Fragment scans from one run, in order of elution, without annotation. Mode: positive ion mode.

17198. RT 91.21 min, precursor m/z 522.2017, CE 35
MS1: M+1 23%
504.545;999
503.464;672
416.221;666
505.194;537
392.361;413
374.969;386
469.137;368
510.810;353
480.386;309
476.253;238
387.839;238
324.998;212
486.668;200
483.953;185
463.697;181
171.887;158
277.162;149
404.113;114

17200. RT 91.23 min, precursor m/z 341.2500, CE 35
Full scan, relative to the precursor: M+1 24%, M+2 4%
325.200;999
301.227;84
307.295;41
249.309;35

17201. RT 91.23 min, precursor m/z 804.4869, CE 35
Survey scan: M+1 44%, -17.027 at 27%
787.307;999
683.357;128
595.005;73
417.232;69
373.373;68
699.525;45
313.103;42
471.393;40
441.292;34
769.265;33
676.371;32
225.237;30

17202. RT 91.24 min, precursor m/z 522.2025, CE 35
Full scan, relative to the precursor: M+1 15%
486.377;999
264.175;945
462.188;827
504.283;798
325.297;569
494.579;329
459.946;302

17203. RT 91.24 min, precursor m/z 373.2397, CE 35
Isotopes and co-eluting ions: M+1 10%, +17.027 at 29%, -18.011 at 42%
355.329;999
279.189;302
337.227;134
203.040;104
281.344;104
187.135;98
210.963;91
309.053;66
171.003;63
183.182;52
332.002;50
151.150;45
341.694;44
338.678;41
197.014;38
145.152;35
231.055;34
141.117;33

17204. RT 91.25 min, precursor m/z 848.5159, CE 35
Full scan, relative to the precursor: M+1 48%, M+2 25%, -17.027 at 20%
831.319;999
742.938;232
451.242;127
738.531;117
776.204;117
373.129;71
549.420;57

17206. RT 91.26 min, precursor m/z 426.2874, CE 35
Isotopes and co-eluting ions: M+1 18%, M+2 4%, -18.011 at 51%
408.160;999
390.804;386
409.213;300
339.307;280
416.934;157
397.866;119
372.410;117
245.025;114
265.170;99
373.089;98
179.956;97
325.168;94
193.234;94
242.931;90
169.220;86
366.298;83
360.317;82
384.962;82

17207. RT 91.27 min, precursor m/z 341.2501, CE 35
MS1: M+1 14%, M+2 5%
325.251;999
301.238;69
307.288;61
249.215;31
175.199;30

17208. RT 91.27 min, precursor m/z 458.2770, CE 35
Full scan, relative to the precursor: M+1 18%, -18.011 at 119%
440.309;999
439.326;519
391.345;495
441.269;475
417.203;408
376.916;371
356.416;332
399.748;229
427.104;203
137.076;194
338.858;171
235.111;136
131.020;107
429.396;107
425.705;103
280.893;102
416.028;98
388.792;87

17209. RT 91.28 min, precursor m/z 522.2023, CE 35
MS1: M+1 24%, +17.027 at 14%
504.504;999
494.065;791
208.038;612
393.057;597
324.142;589
406.400;236

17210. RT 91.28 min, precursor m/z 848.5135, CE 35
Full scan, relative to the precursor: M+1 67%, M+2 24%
831.292;999
373.068;435
727.330;377
488.997;203
680.614;134
787.298;126
784.430;112
611.176;112
503.540;111
698.758;108
623.504;107
743.791;103
659.564;94
491.471;72
251.177;67
742.579;62
711.708;52
487.199;47

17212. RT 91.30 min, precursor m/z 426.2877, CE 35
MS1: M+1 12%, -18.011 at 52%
407.935;999
390.944;556
408.719;350
398.271;344
389.999;292
372.339;257
359.304;251
219.135;207
381.221;199
366.812;189
325.797;188
339.181;176
360.816;158
177.219;133
355.299;133
395.176;122
402.968;119
221.183;117

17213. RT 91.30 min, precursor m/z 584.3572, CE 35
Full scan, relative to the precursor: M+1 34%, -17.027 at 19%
567.305;999
463.212;97

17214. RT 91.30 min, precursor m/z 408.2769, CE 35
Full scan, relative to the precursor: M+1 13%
390.291;999
391.332;346
323.046;223
342.962;128
368.396;117
286.333;79

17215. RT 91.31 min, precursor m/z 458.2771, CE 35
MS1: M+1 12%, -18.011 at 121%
440.162;999
304.070;196
440.922;135
367.710;126
417.446;118
283.229;111
317.073;111
235.081;97
279.216;82
342.414;81
427.385;67
277.138;62
350.810;59
237.246;58
261.282;56
404.902;53
312.660;43
293.355;43

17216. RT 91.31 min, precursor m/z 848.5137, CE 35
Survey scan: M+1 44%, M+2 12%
831.447;999
743.559;349
727.620;314
830.739;216
304.772;188
686.128;158
745.475;133
683.140;91
353.131;69
595.247;45
373.046;31

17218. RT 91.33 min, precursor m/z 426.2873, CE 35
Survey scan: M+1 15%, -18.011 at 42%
408.091;999
281.183;760
358.976;420
337.346;412
267.106;283
332.255;218
351.391;187
253.206;177
354.222;100
382.015;70

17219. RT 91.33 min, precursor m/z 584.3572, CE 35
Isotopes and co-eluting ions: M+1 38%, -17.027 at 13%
567.222;999
463.181;171

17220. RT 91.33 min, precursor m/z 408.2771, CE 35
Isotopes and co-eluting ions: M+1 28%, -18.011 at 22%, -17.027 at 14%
390.325;999
244.973;410
373.137;242
372.190;222
253.175;170
190.947;150
398.735;141
201.116;125
297.340;124
196.111;117
209.260;113
359.105;102
157.029;100
262.168;93
341.119;93
356.653;81
256.302;80
203.071;75

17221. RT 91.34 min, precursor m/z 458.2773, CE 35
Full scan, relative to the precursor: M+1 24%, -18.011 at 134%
440.082;999
391.415;330
281.283;328
417.186;180
427.458;169
412.019;98
429.521;88
128.927;86
299.707;82
441.324;70
381.165;65
285.185;59
271.906;52
297.083;36
424.305;36
266.292;36

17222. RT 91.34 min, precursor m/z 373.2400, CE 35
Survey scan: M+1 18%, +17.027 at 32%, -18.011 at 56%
355.270;999
337.348;241
279.250;141
283.286;120
356.173;100
265.280;78
349.318;65
243.207;63
232.942;47
289.269;43
193.079;41
173.084;37
153.143;36
329.230;36
166.851;35
331.294;34
261.252;34
338.411;32

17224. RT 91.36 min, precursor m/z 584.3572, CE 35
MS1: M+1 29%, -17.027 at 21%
567.186;999
463.186;130

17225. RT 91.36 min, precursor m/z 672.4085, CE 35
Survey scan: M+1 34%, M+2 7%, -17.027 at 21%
655.221;999
551.259;126
225.258;86
567.445;45
461.145;37
636.179;35
373.289;33
637.195;31
313.388;31

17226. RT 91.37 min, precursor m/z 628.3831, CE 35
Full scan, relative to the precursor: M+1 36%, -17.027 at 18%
611.170;999
507.232;107
505.018;46

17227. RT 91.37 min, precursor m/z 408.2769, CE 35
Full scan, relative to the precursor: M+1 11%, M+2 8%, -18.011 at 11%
390.294;999
359.179;294
341.253;212
376.922;204
391.162;194
229.191;192
372.939;190
233.040;125
236.239;104
249.173;94
285.298;92
217.076;86
161.115;86
273.216;86
269.868;72
259.314;71
313.205;70
363.372;69

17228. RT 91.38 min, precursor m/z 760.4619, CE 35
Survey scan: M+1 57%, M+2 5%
744.366;999
743.613;239
639.634;200
640.471;85
558.806;73
549.268;66
357.699;56
529.231;55
745.589;52
728.805;47
508.529;46
595.418;46
446.122;44
550.500;44
663.036;43
456.755;40
416.125;39
705.171;36

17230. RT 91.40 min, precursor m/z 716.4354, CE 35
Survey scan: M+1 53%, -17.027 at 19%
699.314;999
670.797;152
507.295;109
401.322;87
403.117;56
674.972;54
606.561;42
417.029;42
647.151;35

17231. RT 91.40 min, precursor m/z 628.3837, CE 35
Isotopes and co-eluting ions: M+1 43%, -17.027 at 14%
611.310;999
610.689;244
507.201;117
561.864;59
539.683;49
419.090;34
401.167;30

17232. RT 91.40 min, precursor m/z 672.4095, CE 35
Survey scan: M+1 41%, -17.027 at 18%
655.302;999
551.285;328
294.945;44
373.251;42
274.991;38
549.143;38
525.366;32
611.114;31

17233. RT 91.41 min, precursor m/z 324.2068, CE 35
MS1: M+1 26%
268.166;999

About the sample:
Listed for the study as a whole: food metagenome, blank sample
Instrument: LTQ-FT (Thermo Fisher Scientific)
This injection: food: Honey; organism: food metagenome
Study: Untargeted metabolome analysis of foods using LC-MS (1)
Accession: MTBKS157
